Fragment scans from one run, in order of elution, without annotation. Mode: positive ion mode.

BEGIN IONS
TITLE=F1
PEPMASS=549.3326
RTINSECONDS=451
121.0303 11
167.0342 17
197.0480 14
232.0815 10
252.2681 6
264.2687 100
265.2746 12
274.0912 24
275.0956 8
282.2763 4
292.0949 5
464.4495 11
465.4537 7
546.4874 5
END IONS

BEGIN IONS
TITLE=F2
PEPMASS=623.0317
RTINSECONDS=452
289.9426 7
331.9545 11
351.9577 8
393.9698 23
413.9773 12
415.9714 11
455.9883 19
457.9827 6
475.9936 20
477.9901 35
540.0060 100
541.0063 10
558.0174 30
623.0322 92
END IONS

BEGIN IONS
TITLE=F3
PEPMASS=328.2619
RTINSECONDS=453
98.9807 5
124.9940 7
133.1005 5
149.9488 6
184.0733 100
207.1261 6
228.2295 5
229.9023 5
247.8815 5
262.2516 24
262.9001 5
264.2663 16
265.2657 7
END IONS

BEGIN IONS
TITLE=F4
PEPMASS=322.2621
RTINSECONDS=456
124.9999 11
184.0726 100
250.2524 6
264.2704 42
265.2705 4
END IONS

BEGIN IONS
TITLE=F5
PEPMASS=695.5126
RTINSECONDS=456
113.0962 5
184.0732 100
185.0759 13
210.1190 5
334.1645 5
337.1097 6
342.3063 6
512.4400 31
513.4455 6
514.4659 9
636.4297 6
637.4460 6
695.5027 5
END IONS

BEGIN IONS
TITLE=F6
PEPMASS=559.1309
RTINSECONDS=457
217.1644 6
223.0614 7
224.0618 6
225.0385 15
226.0547 8
253.1943 6
283.2706 7
287.0179 11
299.0597 9
301.0661 7
302.0673 6
303.0275 8
356.0624 6
559.1309 100
END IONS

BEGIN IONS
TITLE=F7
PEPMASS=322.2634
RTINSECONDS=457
124.9983 7
184.0738 100
250.2518 10
264.2682 65
265.2727 11
END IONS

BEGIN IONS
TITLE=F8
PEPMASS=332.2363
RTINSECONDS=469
98.9860 9
103.0436 6
125.0009 23
134.0992 7
184.0742 100
185.0774 19
214.8705 10
220.1111 24
250.2525 17
264.2682 32
265.2715 21
266.2780 8
308.9073 6
332.2353 16
END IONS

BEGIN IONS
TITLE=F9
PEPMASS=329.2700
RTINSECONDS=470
124.9993 6
184.0733 100
185.0761 7
264.2687 62
265.2731 13
END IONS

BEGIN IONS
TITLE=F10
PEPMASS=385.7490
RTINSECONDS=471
104.1077 7
184.0737 100
214.9423 14
229.9868 5
237.9916 6
250.0743 7
254.0067 7
255.0040 5
256.0024 78
257.0022 7
258.0088 5
264.2682 27
274.0137 24
374.2360 6
END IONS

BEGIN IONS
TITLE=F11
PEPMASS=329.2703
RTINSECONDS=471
125.0001 7
184.0731 100
185.0763 7
264.2686 56
265.2717 11
END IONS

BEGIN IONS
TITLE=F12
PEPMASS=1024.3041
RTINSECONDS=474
184.0729 100
185.0759 5
638.4522 8
675.5408 30
676.5462 13
697.5254 40
698.5271 20
END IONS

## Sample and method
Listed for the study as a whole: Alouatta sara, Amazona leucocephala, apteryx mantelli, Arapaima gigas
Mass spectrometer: maXis
Material: gall bladder
Method: positive ESI, C18, maXis qTOF
Extract: methanol (100%)
Order: testudines
Study: BileAcid - AnimalExtracts 88 positive
